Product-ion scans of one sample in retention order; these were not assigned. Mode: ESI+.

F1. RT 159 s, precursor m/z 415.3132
idx,MZ,intensity
1,123.0819,7
2,159.1155,8
3,169.0934,8
4,178.9512,7
5,193.0736,7
6,209.1399,7
7,219.0993,100
8,219.1349,7
9,220.1054,19
10,221.0744,7
11,237.0536,8
12,237.1167,12
13,238.1129,7
14,296.0465,8
15,337.2592,9
16,340.0127,9
17,352.9304,9
18,373.2580,7

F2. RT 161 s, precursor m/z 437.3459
idx,MZ,intensity
1,163.1136,56
2,166.0773,90
3,207.0019,62
4,207.0964,81
5,225.1433,66
6,238.0505,66
7,239.0905,100
8,240.0995,60
9,240.9859,62
10,242.1232,63
11,245.0547,71
12,248.9323,63
13,271.1728,71
14,278.8941,77
15,284.0415,67
16,302.9196,56
17,353.6563,56
18,360.1140,62

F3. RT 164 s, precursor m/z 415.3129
idx,MZ,intensity
1,185.1175,2
2,219.0990,100
3,220.1028,18
4,237.1076,11
5,238.1167,4
6,255.0657,2
7,260.1223,3
8,299.0013,2
9,315.0868,3
10,413.2780,4

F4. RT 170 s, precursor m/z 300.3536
idx,MZ,intensity
1,129.1252,23
2,147.0833,22
3,163.0724,20
4,165.0970,26
5,180.9848,36
6,193.1202,21
7,219.1012,27
8,220.1016,100
9,221.1083,43
10,224.0631,22
11,235.0721,24
12,235.1636,23
13,253.0723,26
14,256.1660,31
15,259.1187,33
16,264.2326,20
17,266.1430,24
18,269.0496,21

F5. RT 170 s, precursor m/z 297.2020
idx,MZ,intensity
1,101.0042,5
2,123.0860,3
3,137.0972,3
4,162.9720,5
5,167.1091,5
6,219.1001,100
7,220.1031,12
8,221.1026,5
9,233.1237,3
10,234.1334,4
11,237.1067,9
12,237.1572,3
13,239.0578,3
14,246.1205,4
15,257.0520,4
16,257.2538,4
17,274.2375,3
18,295.1154,4

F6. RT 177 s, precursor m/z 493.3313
idx,MZ,intensity
1,123.0811,33
2,128.9868,35
3,201.0238,38
4,208.0982,42
5,223.1487,31
6,246.1224,33
7,251.1327,45
8,253.1485,49
9,269.0995,100
10,270.1037,45
11,285.1089,67
12,286.1593,34
13,311.1504,44
14,313.1278,60
15,335.1648,43
16,372.6945,32
17,380.1721,31
18,491.2422,42

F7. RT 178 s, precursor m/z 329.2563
idx,MZ,intensity
1,111.0463,66
2,124.9533,69
3,132.0989,70
4,161.1210,69
5,172.0442,57
6,173.0949,54
7,189.1279,65
8,193.1303,58
9,227.9746,60
10,249.1288,60
11,258.1078,55
12,266.1742,55
13,269.1429,63
14,287.1178,100
15,291.1249,67
16,311.1590,55
17,326.2472,61
18,327.1638,100

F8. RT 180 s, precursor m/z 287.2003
idx,MZ,intensity
1,90.0665,47
2,107.0837,47
3,133.1071,51
4,137.0965,100
5,142.0824,69
6,145.0841,53
7,147.0793,52
8,159.0792,68
9,190.0869,48
10,195.0891,50
11,209.1318,52
12,224.1424,60
13,237.0458,46
14,239.1387,57
15,244.1223,49
16,265.0709,49
17,270.1362,77
18,273.1433,50

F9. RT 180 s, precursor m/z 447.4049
idx,MZ,intensity
1,98.1131,49
2,109.0321,48
3,135.0886,50
4,191.1445,51
5,198.0752,47
6,205.0866,100
7,209.0636,47
8,224.1334,48
9,229.1327,65
10,237.1167,48
11,333.1865,50
12,386.1581,51
13,387.2340,50
14,389.2217,51
15,405.1620,73
16,429.2722,69
17,445.1882,66
18,445.3450,52

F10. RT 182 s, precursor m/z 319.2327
idx,MZ,intensity
1,92.8891,45
2,130.9036,41
3,160.0875,41
4,187.0778,39
5,188.1555,47
6,191.1443,53
7,208.1416,45
8,240.9811,62
9,243.1414,41
10,261.1166,100
11,276.0091,45
12,299.2013,47
13,301.2192,53
14,303.1534,46
15,309.1659,48
16,317.1343,62
17,317.1723,44
18,317.2109,51

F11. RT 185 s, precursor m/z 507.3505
idx,MZ,intensity
1,163.0822,13
2,200.1213,11
3,235.0716,11
4,269.1005,50
5,270.0991,14
6,279.1519,18
7,281.0367,12
8,288.1203,20
9,299.1279,52
10,331.1325,16
11,385.1589,18
12,415.1647,11
13,437.8827,11
14,459.2787,12
15,460.0615,12
16,489.2150,26
17,505.2015,15
18,505.3326,100

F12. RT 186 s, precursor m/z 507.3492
idx,MZ,intensity
1,133.9859,12
2,163.0340,18
3,261.1157,19
4,265.1228,11
5,269.0999,99
6,270.1033,19
7,273.1192,12
8,299.1279,74
9,299.1827,12
10,300.1222,16
11,319.2778,12
12,393.2310,14
13,475.1971,20
14,476.1960,16
15,489.2054,29
16,490.2122,19
17,505.2579,20
18,505.3368,100

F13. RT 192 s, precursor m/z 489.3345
idx,MZ,intensity
1,122.0654,59
2,162.0923,70
3,178.0753,68
4,222.0858,56
5,224.0709,63
6,227.1192,59
7,261.1182,63
8,292.0593,57
9,297.1453,71
10,314.2027,69
11,353.9341,58
12,413.1914,63
13,415.1756,58
14,430.2018,67
15,461.2046,91
16,462.2426,58
17,486.2129,100
18,487.1953,76

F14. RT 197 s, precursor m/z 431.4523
idx,MZ,intensity
1,119.0832,67
2,121.0651,62
3,135.0795,95
4,143.0828,82
5,151.0776,60
6,173.0191,64
7,215.1140,61
8,240.1728,68
9,249.1376,66
10,261.0476,66
11,262.1620,68
12,285.1337,71
13,317.2219,80
14,333.2043,100
15,351.2294,62
16,423.2830,61
17,429.1815,72
18,429.2485,93

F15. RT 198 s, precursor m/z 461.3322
idx,MZ,intensity
1,153.0543,35
2,161.1338,27
3,165.1364,28
4,176.1134,28
5,191.1090,33
6,221.0583,32
7,245.1184,37
8,247.1007,28
9,267.0160,28
10,282.1214,27
11,329.2086,46
12,334.1803,27
13,393.1260,30
14,405.2386,31
15,417.1529,28
16,443.2783,39
17,459.1973,100
18,459.2764,49

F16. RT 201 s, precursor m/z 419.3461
idx,MZ,intensity
1,105.0696,11
2,145.0702,12
3,159.0772,11
4,171.0882,11
5,173.0910,11
6,188.1161,13
7,189.1383,14
8,274.9162,13
9,286.0422,12
10,296.1617,11
11,301.1980,13
12,339.0947,14
13,357.1128,15
14,357.1617,14
15,371.1337,14
16,389.1967,24
17,399.1967,14
18,417.2240,100

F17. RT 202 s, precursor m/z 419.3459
idx,MZ,intensity
1,149.0236,19
2,151.0741,15
3,163.0774,15
4,178.1159,16
5,187.1011,16
6,192.0984,16
7,201.0968,20
8,221.1368,20
9,278.0165,15
10,283.1731,15
11,291.1194,17
12,293.1492,21
13,305.1180,18
14,336.1958,15
15,347.2260,15
16,359.2335,19
17,372.1660,16
18,417.2248,100

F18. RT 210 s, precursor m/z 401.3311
idx,MZ,intensity
1,135.0798,42
2,159.1277,46
3,165.0526,46
4,169.0891,51
5,189.0960,48
6,218.0920,100
7,234.0938,47
8,239.1808,44
9,252.1785,46
10,279.2023,47
11,293.1601,43
12,312.6610,59
13,320.2198,45
14,327.1551,69
15,333.1965,58
16,361.1367,50
17,370.1652,48
18,399.2198,89

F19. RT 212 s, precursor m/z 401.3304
idx,MZ,intensity
1,105.0717,41
2,114.0973,45
3,135.1216,51
4,149.0954,45
5,158.9243,39
6,187.1147,48
7,189.0932,39
8,203.1119,41
9,205.1245,44
10,207.1305,41
11,218.0891,64
12,219.1029,51
13,221.1033,44
14,272.1294,44
15,288.1564,38
16,335.2314,39
17,363.1585,42
18,399.2097,100

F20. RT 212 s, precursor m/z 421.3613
idx,MZ,intensity
1,126.0126,12
2,157.0885,12
3,157.1060,10
4,161.0914,10
5,168.1214,10
6,169.1084,11
7,171.0754,11
8,188.0413,10
9,188.1204,11
10,188.9209,10
11,197.1139,11
12,199.1248,11
13,218.1076,10
14,223.0544,10
15,245.1628,10
16,279.1290,11
17,337.1852,10
18,419.2393,100

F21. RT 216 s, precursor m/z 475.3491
idx,MZ,intensity
1,111.0448,55
2,181.0170,47
3,195.0413,57
4,208.1366,44
5,210.0874,51
6,221.1451,47
7,222.1374,52
8,230.1290,50
9,234.1854,78
10,299.1560,50
11,300.1376,53
12,315.1784,50
13,365.1486,45
14,392.6624,46
15,409.2799,45
16,415.9487,53
17,434.0328,46
18,473.3223,100

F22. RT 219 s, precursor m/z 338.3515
idx,MZ,intensity
1,91.0573,57
2,135.0709,57
3,142.1307,63
4,169.0880,55
5,190.1676,69
6,191.1449,76
7,239.1424,55
8,241.1975,56
9,245.0947,76
10,279.0943,58
11,295.1685,59
12,296.1660,100
13,303.6674,59
14,318.2082,66
15,319.2360,97
16,321.2452,60
17,336.2200,90
18,336.2589,91

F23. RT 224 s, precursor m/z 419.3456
idx,MZ,intensity
1,125.0561,34
2,149.0306,40
3,153.0941,34
4,172.1257,38
5,205.1317,61
6,217.0831,32
7,219.1489,32
8,239.1728,42
9,256.0924,34
10,272.9438,34
11,288.1528,39
12,321.2122,37
13,339.2341,34
14,375.2291,35
15,389.6904,42
16,402.6881,41
17,405.1554,46
18,417.2227,100

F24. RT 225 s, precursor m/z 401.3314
idx,MZ,intensity
1,109.1010,75
2,129.9992,72
3,155.0822,75
4,159.0822,79
5,191.0763,72
6,193.1281,91
7,204.0058,72
8,209.1131,88
9,217.1496,93
10,226.1134,72
11,273.0323,76
12,280.9199,100
13,294.1858,72
14,300.1505,84
15,313.2130,72
16,315.2057,76
17,371.2102,84
18,399.2177,91

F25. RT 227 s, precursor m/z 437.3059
idx,MZ,intensity
1,127.0080,54
2,137.0965,47
3,153.0566,47
4,183.0858,54
5,203.0174,49
6,219.0905,59
7,239.1573,80
8,240.1646,50
9,251.0537,47
10,266.1255,53
11,268.1255,80
12,268.8819,60
13,357.2047,77
14,373.1612,47
15,434.2404,47
16,435.1828,89
17,435.2330,54
18,435.2725,100

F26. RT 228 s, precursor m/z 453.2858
idx,MZ,intensity
1,190.0923,7
2,239.1617,100
3,240.1656,10
4,240.9986,7
5,254.0651,7
6,267.1814,7
7,271.2033,7
8,287.0989,8
9,291.1826,7
10,322.9063,9
11,323.1066,7
12,339.1925,7
13,347.6732,9
14,375.2130,7
15,407.3034,7
16,423.1926,8
17,450.2586,10
18,450.2947,13

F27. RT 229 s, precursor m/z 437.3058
idx,MZ,intensity
1,138.0394,40
2,147.0778,43
3,149.0562,40
4,184.1401,50
5,218.1332,42
6,233.1135,46
7,304.0056,75
8,309.1548,41
9,323.1461,43
10,347.1950,45
11,357.2034,64
12,391.1776,45
13,418.7063,43
14,419.2358,100
15,423.2747,64
16,430.7784,48
17,435.2432,96
18,435.2786,65

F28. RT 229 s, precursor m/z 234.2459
idx,MZ,intensity
1,96.0422,100
2,98.0422,41
3,107.0879,25
4,110.0561,92
5,129.0726,34
6,130.9535,46
7,134.0753,48
8,142.0161,46
9,155.0917,25
10,169.0638,89
11,171.1216,33
12,187.0024,28
13,189.0870,37
14,197.1215,31
15,216.1658,40
16,217.1213,82
17,232.1424,37

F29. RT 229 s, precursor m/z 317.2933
idx,MZ,intensity
1,117.0674,15
2,129.0659,10
3,133.0681,12
4,160.0922,8
5,167.0897,20
6,203.0600,8
7,219.9855,8
8,239.1618,100
9,240.1650,17
10,255.2103,9
11,256.1680,8
12,270.1854,9
13,271.2068,10
14,271.9281,8
15,294.0998,9
16,299.2010,18
17,300.2094,10
18,315.2260,29

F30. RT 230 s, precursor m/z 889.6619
idx,MZ,intensity
1,345.2143,5
2,383.2118,4
3,427.1478,4
4,428.1147,4
5,435.2292,4
6,435.2832,4
7,437.1903,26
8,438.1996,4
9,439.1934,5
10,441.2314,4
11,472.9093,5
12,474.2993,5
13,474.3859,4
14,475.2301,100
15,476.2332,34
16,477.2343,12
17,480.2806,4
18,505.1754,5

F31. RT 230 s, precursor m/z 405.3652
idx,MZ,intensity
1,137.1315,16
2,164.0437,22
3,165.2156,18
4,186.0920,17
5,194.0717,19
6,213.0731,17
7,215.1139,16
8,215.1694,16
9,221.0552,18
10,282.2014,17
11,321.9454,18
12,323.1461,16
13,327.1141,17
14,373.2709,15
15,387.2852,19
16,393.1967,17
17,394.2466,20
18,403.2470,100

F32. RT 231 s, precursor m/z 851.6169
idx,MZ,intensity
1,149.0948,5
2,391.2422,5
3,401.2149,5
4,403.2701,6
5,405.2647,6
6,437.1941,100
7,438.1960,41
8,439.2108,7
9,440.2331,5
10,459.2029,5
11,470.2520,6
12,475.2310,16
13,476.2359,7
14,503.2517,5
15,525.7330,5
16,534.2438,5
17,542.2527,5
18,696.6466,5

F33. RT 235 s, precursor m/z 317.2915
idx,MZ,intensity
1,101.0033,2
2,237.1619,2
3,239.1625,100
4,240.1648,19
5,315.2246,10

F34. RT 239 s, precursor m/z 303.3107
idx,MZ,intensity
1,117.0739,55
2,129.0715,76
3,159.1139,65
4,161.1331,88
5,175.1493,62
6,183.1165,71
7,193.0827,55
8,201.1273,60
9,233.1505,71
10,241.1948,70
11,261.1527,100
12,261.1945,67
13,263.0242,53
14,267.2239,78
15,285.2209,79
16,286.2245,85
17,301.1208,71
18,301.2208,63

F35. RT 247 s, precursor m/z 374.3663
idx,MZ,intensity
1,80.8822,20
2,151.0365,100
3,159.1207,21
4,182.1569,22
5,203.1010,36
6,205.0851,38
7,206.1351,26
8,241.1792,22
9,246.1271,23
10,254.1161,21
11,268.9322,23
12,269.1424,24
13,271.1686,25
14,285.1298,41
15,291.1907,25
16,313.2275,22
17,341.2256,25
18,360.2102,21

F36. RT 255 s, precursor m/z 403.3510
idx,MZ,intensity
1,96.9943,49
2,131.0860,40
3,149.0259,59
4,161.1024,47
5,171.1102,41
6,200.9013,38
7,253.1722,40
8,313.2069,45
9,315.1643,37
10,319.2715,44
11,323.1907,40
12,325.2184,70
13,343.1452,57
14,358.2086,55
15,361.1292,39
16,364.1718,37
17,375.2433,38
18,401.2266,100

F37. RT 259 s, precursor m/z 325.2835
idx,MZ,intensity
1,111.0432,16
2,137.0580,38
3,137.1308,7
4,147.0771,14
5,151.0709,10
6,165.0895,8
7,181.1196,7
8,193.1280,7
9,213.1417,8
10,221.1533,7
11,221.1961,11
12,231.1742,8
13,249.1897,13
14,250.1832,8
15,274.1559,7
16,277.1806,100
17,278.1840,26
18,323.2248,8

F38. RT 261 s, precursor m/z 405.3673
idx,MZ,intensity
1,111.0416,21
2,136.9957,16
3,155.1430,16
4,171.1337,14
5,191.0969,15
6,197.1401,17
7,223.2099,19
8,229.8943,16
9,232.1109,15
10,235.1400,15
11,267.0827,17
12,283.1700,15
13,325.1992,39
14,326.2062,27
15,385.1755,15
16,387.2401,22
17,400.9817,15
18,403.2469,100

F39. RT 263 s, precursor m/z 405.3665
idx,MZ,intensity
1,95.0796,20
2,135.1182,22
3,185.0964,21
4,187.1105,18
5,197.0425,20
6,198.1501,22
7,222.0997,19
8,238.1736,21
9,255.1521,20
10,274.0968,20
11,321.2340,21
12,324.0682,24
13,325.2017,57
14,326.2065,27
15,335.2161,18
16,345.2462,20
17,388.1729,23
18,403.2440,100

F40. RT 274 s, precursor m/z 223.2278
idx,MZ,intensity
1,124.0522,97
2,125.0571,26
3,128.0610,24
4,137.0593,100
5,138.0641,44
6,143.9923,29
7,149.0330,26
8,149.0937,30
9,151.0706,27
10,158.0284,25
11,162.0101,24
12,162.9740,34
13,163.1162,29
14,166.0799,29
15,167.0673,26
16,167.0918,27
17,181.9986,32
18,185.9848,26

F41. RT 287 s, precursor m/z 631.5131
idx,MZ,intensity
1,119.0947,36
2,178.0483,30
3,180.0732,42
4,212.0803,30
5,217.1610,32
6,262.1752,46
7,387.2087,74
8,388.2093,30
9,389.1306,36
10,393.1877,30
11,402.8854,38
12,433.3290,31
13,434.8048,32
14,435.1708,95
15,532.2436,35
16,542.3053,100
17,613.3962,36
18,625.5040,30

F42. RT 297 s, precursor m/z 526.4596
idx,MZ,intensity
1,155.1039,67
2,222.1109,82
3,223.1377,84
4,250.8928,72
5,291.0364,63
6,305.1790,63
7,309.2034,63
8,342.1965,75
9,361.9745,64
10,373.2127,67
11,390.2275,63
12,411.2278,63
13,413.1547,69
14,451.2594,72
15,468.2257,64
16,474.1644,73
17,478.2328,100
18,521.7707,84

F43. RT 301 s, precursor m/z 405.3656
idx,MZ,intensity
1,131.0854,71
2,147.0752,87
3,176.1131,87
4,185.1267,73
5,199.1434,69
6,209.1325,94
7,223.1424,100
8,247.0031,81
9,247.0781,75
10,258.1139,81
11,262.2154,71
12,267.0316,69
13,276.1107,75
14,317.2107,71
15,331.1819,73
16,359.1447,79
17,367.1793,75
18,375.1949,83

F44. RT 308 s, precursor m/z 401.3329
idx,MZ,intensity
1,105.0690,87
2,166.0551,83
3,169.0970,85
4,174.1354,91
5,225.1827,81
6,233.2010,100
7,272.1703,83
8,281.1086,91
9,288.2491,87
10,311.1232,98
11,323.2490,81
12,330.2009,81
13,348.2552,80
14,365.2750,81
15,375.2214,85
16,376.7106,96
17,381.0871,87
18,399.2104,91

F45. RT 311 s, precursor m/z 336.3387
idx,MZ,intensity
1,148.0903,8
2,164.1085,10
3,165.1124,100
4,166.1198,16
5,175.1425,7
6,177.1241,9
7,180.0988,16
8,194.1160,52
9,206.1676,8
10,207.1229,8
11,220.1352,9
12,236.1302,9
13,253.1984,7
14,299.2025,8
15,317.2118,12
16,318.2426,21
17,319.2477,17
18,334.2106,11

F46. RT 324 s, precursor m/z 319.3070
idx,MZ,intensity
1,119.0876,9
2,128.9281,9
3,137.1036,10
4,153.0947,9
5,177.0891,9
6,180.0511,10
7,193.1001,9
8,197.0993,9
9,226.1609,9
10,273.1634,9
11,278.7758,9
12,289.1764,10
13,293.1078,10
14,301.2139,100
15,302.2136,20
16,303.2327,9
17,317.1701,15
18,317.2143,18

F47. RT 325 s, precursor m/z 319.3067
idx,MZ,intensity
1,107.0881,35
2,141.0551,18
3,143.0662,19
4,155.0646,18
5,161.0631,23
6,165.1288,17
7,172.1175,18
8,205.1268,19
9,205.1524,20
10,209.0322,19
11,215.1433,23
12,234.9096,22
13,235.1170,20
14,239.1584,20
15,301.2138,100
16,301.8138,20
17,302.2207,17
18,317.2189,20

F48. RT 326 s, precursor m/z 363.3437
idx,MZ,intensity
1,121.0631,95
2,179.1126,89
3,204.1051,93
4,205.1667,80
5,209.0697,87
6,231.1494,78
7,232.0730,100
8,241.1999,93
9,273.1372,91
10,277.0711,82
11,289.2578,98
12,298.2263,80
13,301.2197,89
14,302.2497,96
15,305.0651,96
16,335.2944,82
17,344.2247,84
18,345.2813,93

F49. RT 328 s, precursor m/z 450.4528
idx,MZ,intensity
1,148.9687,6
2,154.0382,5
3,165.0215,6
4,283.2054,7
5,309.2043,7
6,392.2772,6
7,404.3256,11
8,405.3310,5
9,411.0110,6
10,417.3009,6
11,418.3145,7
12,428.8279,6
13,431.1054,6
14,432.3266,100
15,433.3282,42
16,434.3300,8
17,448.1089,6
18,448.2984,6

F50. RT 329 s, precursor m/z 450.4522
idx,MZ,intensity
1,123.0458,4
2,167.0700,4
3,173.0900,4
4,177.1289,5
5,306.2408,5
6,343.0886,4
7,343.2471,5
8,348.2231,4
9,352.0579,5
10,353.9159,4
11,404.3314,6
12,418.3264,5
13,432.3257,100
14,433.3259,35
15,434.3398,9
16,435.1965,5
17,436.2431,5
18,448.2718,7

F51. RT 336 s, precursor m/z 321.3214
idx,MZ,intensity
1,97.0991,39
2,109.1012,35
3,133.0893,37
4,136.0878,33
5,166.1074,37
6,187.1446,41
7,192.8961,36
8,193.1671,34
9,201.0894,40
10,253.1494,35
11,265.2704,36
12,281.2606,34
13,282.2592,35
14,297.1045,35
15,301.2277,42
16,303.2289,100
17,304.2428,33
18,319.2217,73

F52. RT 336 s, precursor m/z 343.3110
idx,MZ,intensity
1,44.9996,25
2,133.0916,24
3,145.0704,22
4,146.1075,26
5,149.1415,31
6,185.1439,26
7,187.1419,22
8,202.0782,28
9,222.9979,22
10,243.2040,23
11,261.1192,25
12,325.2143,100
13,325.2539,27
14,326.2126,39
15,337.9858,22
16,341.2085,42
17,341.2365,23
18,341.2787,24

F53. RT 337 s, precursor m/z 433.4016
idx,MZ,intensity
1,161.0611,55
2,163.1587,61
3,173.1376,43
4,177.0235,46
5,195.1077,46
6,211.0716,43
7,211.1085,44
8,239.1745,49
9,281.0671,47
10,314.1508,47
11,327.1909,46
12,333.2653,44
13,365.2025,48
14,370.1879,45
15,374.1839,55
16,412.3010,43
17,415.2806,100
18,431.3115,63

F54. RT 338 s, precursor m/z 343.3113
idx,MZ,intensity
1,96.0454,10
2,115.8427,8
3,123.1215,9
4,127.0738,9
5,142.0643,8
6,146.0982,9
7,147.1173,8
8,157.0888,9
9,164.1033,8
10,177.2224,10
11,189.1674,9
12,289.1610,10
13,303.2294,14
14,311.1294,11
15,313.6579,11
16,325.2157,100
17,326.2167,32
18,327.2069,9

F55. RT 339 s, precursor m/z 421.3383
idx,MZ,intensity
1,162.1365,16
2,165.1220,16
3,183.0387,16
4,195.1166,17
5,198.1298,19
6,201.0505,18
7,207.0646,18
8,211.1590,15
9,275.1978,17
10,319.2186,15
11,323.1625,16
12,343.2247,100
13,355.2138,20
14,359.1815,23
15,361.2321,16
16,419.1897,16
17,419.2336,17
18,419.7154,16

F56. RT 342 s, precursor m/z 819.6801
idx,MZ,intensity
1,146.9818,3
2,203.0438,2
3,321.1447,11
4,421.2339,100
5,422.2372,22
6,423.2378,5

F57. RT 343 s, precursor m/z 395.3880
idx,MZ,intensity
1,143.0165,5
2,183.1147,4
3,197.1371,5
4,199.0731,84
5,205.1111,6
6,228.0517,4
7,240.9389,5
8,241.1335,5
9,243.0977,6
10,245.1887,6
11,271.1008,5
12,299.1624,100
13,319.2678,5
14,354.3003,5
15,378.2803,4
16,379.3027,5
17,381.2889,4
18,393.2913,6

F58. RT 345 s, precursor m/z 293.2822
idx,MZ,intensity
1,121.1011,26
2,133.1110,18
3,135.1161,24
4,149.0253,24
5,149.0960,22
6,151.1087,24
7,160.1310,71
8,160.9885,18
9,175.1485,17
10,177.1276,17
11,179.1413,80
12,181.1219,21
13,207.1745,47
14,211.0639,19
15,249.2212,20
16,273.2226,29
17,277.2157,100
18,278.2188,38

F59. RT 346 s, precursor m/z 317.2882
idx,MZ,intensity
1,105.0660,25
2,157.0268,17
3,160.1262,13
4,169.1246,14
5,206.0497,16
6,228.1117,14
7,241.0377,14
8,251.1567,15
9,258.2825,14
10,264.1546,17
11,276.1364,14
12,278.1669,14
13,293.6825,18
14,301.2079,15
15,315.1046,23
16,315.1466,18
17,315.1892,59
18,315.2214,100

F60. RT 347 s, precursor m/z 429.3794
idx,MZ,intensity
1,91.0518,81
2,145.0973,78
3,145.9807,83
4,153.9947,83
5,157.0995,79
6,173.1016,84
7,197.1315,90
8,203.1892,87
9,288.1711,92
10,289.1852,81
11,329.2559,83
12,336.2762,87
13,386.3216,81
14,398.2463,87
15,399.2476,79
16,409.3010,81
17,411.2908,98
18,414.3078,100

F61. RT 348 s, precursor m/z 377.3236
idx,MZ,intensity
1,125.0589,56
2,163.0703,57
3,167.0813,67
4,171.1176,59
5,177.0558,57
6,195.1195,63
7,197.1313,91
8,209.1301,54
9,223.1297,100
10,244.1117,57
11,249.1581,90
12,327.2028,63
13,333.1733,58
14,334.2733,55
15,347.0974,58
16,361.7315,55
17,375.2096,58
18,375.2497,92

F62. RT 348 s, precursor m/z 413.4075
idx,MZ,intensity
1,157.1007,82
2,162.1011,34
3,181.1023,53
4,199.1101,80
5,220.2262,33
6,227.1467,47
7,228.1463,46
8,247.1396,35
9,251.2007,32
10,255.1454,47
11,283.1698,43
12,285.1826,41
13,335.2702,45
14,339.2647,46
15,377.2861,83
16,378.2922,47
17,395.2926,100
18,396.2895,46

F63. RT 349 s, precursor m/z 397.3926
idx,MZ,intensity
1,121.0640,14
2,153.0802,13
3,173.1071,14
4,183.1146,13
5,196.0911,13
6,199.0744,21
7,254.1870,21
8,265.1503,20
9,269.1783,18
10,295.1884,100
11,296.1898,21
12,309.2101,16
13,317.2075,26
14,327.1819,18
15,377.2251,13
16,379.2863,20
17,380.2861,13
18,395.2758,31

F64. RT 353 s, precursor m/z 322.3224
idx,MZ,intensity
1,75.9853,17
2,123.0868,23
3,160.1343,17
4,166.1265,19
5,175.1474,27
6,209.1235,19
7,248.8137,22
8,263.2313,24
9,281.1825,19
10,281.2359,21
11,285.2240,17
12,291.0807,18
13,293.0938,19
14,303.2342,84
15,307.2648,28
16,308.2282,20
17,320.2159,25
18,320.2554,100

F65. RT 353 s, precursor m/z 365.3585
idx,MZ,intensity
1,125.0593,19
2,179.1516,18
3,181.1251,21
4,198.0018,20
5,198.1475,22
6,207.0311,22
7,209.0602,18
8,232.1874,22
9,291.1927,20
10,305.2451,27
11,319.2697,31
12,328.2044,23
13,347.2599,100
14,348.2566,25
15,349.2669,30
16,363.1534,19
17,363.2092,30
18,363.2494,22

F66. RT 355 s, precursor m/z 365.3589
idx,MZ,intensity
1,121.0992,14
2,125.0586,17
3,133.0993,29
4,173.0104,16
5,182.1252,15
6,193.1240,15
7,212.1613,17
8,216.1007,15
9,255.1811,18
10,271.1309,15
11,285.2373,15
12,305.2477,50
13,325.2631,15
14,345.2212,15
15,347.2599,100
16,348.2596,24
17,349.2689,15
18,363.2475,35

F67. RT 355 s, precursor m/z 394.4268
idx,MZ,intensity
1,143.9948,24
2,150.0234,21
3,165.0306,20
4,191.1080,22
5,199.1429,19
6,210.0249,19
7,232.1253,21
8,243.1439,24
9,301.2327,21
10,303.2286,27
11,317.2086,100
12,318.2126,25
13,338.1672,19
14,351.1769,22
15,353.1817,35
16,364.2384,21
17,377.2740,27
18,379.3035,28

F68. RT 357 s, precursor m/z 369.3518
idx,MZ,intensity
1,113.0192,48
2,142.0608,64
3,143.0699,46
4,174.0484,51
5,184.1690,48
6,216.1124,44
7,268.2652,93
8,281.1523,47
9,286.1790,45
10,324.1517,45
11,326.2651,55
12,327.1247,59
13,327.2326,64
14,337.3043,72
15,349.2667,45
16,351.2511,100
17,355.3234,56
18,367.1950,55

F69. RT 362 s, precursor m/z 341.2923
idx,MZ,intensity
1,107.0236,57
2,139.0767,47
3,183.0134,57
4,210.1298,65
5,218.1071,59
6,231.1405,53
7,233.1110,47
8,259.9403,49
9,274.8537,48
10,283.1791,46
11,287.2417,49
12,313.1677,55
13,317.1769,59
14,323.1653,59
15,324.2930,49
16,325.2126,100
17,332.2202,63
18,339.1997,74

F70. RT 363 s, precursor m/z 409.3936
idx,MZ,intensity
1,135.0837,26
2,155.0843,22
3,157.1029,23
4,165.0954,23
5,191.1009,22
6,207.1398,50
7,209.1200,100
8,215.0911,22
9,217.2090,28
10,235.1114,23
11,263.1939,22
12,307.0363,22
13,318.9586,28
14,319.2768,23
15,341.2497,23
16,363.2535,32
17,364.2613,35
18,404.8603,22

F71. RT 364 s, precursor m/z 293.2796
idx,MZ,intensity
1,107.0855,9
2,133.1010,9
3,135.1131,11
4,137.1314,10
5,147.1152,11
6,149.0224,11
7,151.1075,12
8,160.1336,18
9,161.1316,9
10,165.1274,14
11,179.1059,13
12,189.1237,12
13,214.1727,8
14,231.2102,34
15,241.1984,13
16,259.2009,10
17,277.1805,18
18,277.2159,100

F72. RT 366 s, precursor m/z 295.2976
idx,MZ,intensity
1,107.0835,7
2,125.0959,5
3,133.1002,4
4,149.1326,5
5,151.1103,14
6,161.1343,11
7,163.1438,7
8,165.1295,5
9,171.1162,7
10,185.1324,9
11,221.1573,7
12,231.2109,8
13,241.1944,7
14,242.2013,4
15,249.2181,5
16,259.2068,6
17,277.2164,100
18,278.2202,16

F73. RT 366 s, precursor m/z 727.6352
idx,MZ,intensity
1,156.0724,86
2,166.1329,83
3,167.0549,100
4,193.0565,86
5,239.1749,71
6,263.1364,72
7,266.9686,69
8,291.0285,83
9,294.2144,69
10,328.2186,69
11,358.2134,82
12,376.1973,89
13,387.0808,74
14,433.2946,95
15,589.8038,71
16,642.3546,72
17,724.4537,74
18,725.4468,82

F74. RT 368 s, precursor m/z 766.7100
idx,MZ,intensity
1,163.1232,62
2,193.1342,53
3,206.0779,59
4,223.1471,53
5,275.2377,53
6,281.0849,54
7,296.1154,48
8,322.2339,48
9,335.1472,48
10,403.2780,55
11,433.3263,49
12,449.2212,48
13,451.2393,69
14,506.2267,100
15,542.6666,56
16,607.0153,58
17,695.9672,49
18,696.3190,53

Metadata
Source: Cyanobacteria
Instrument: maXis
Preparation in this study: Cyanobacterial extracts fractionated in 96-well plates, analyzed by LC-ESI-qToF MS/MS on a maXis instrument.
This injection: method: LC-ESI-qToF MS/MS, maXis
Title: Cyanobacteria
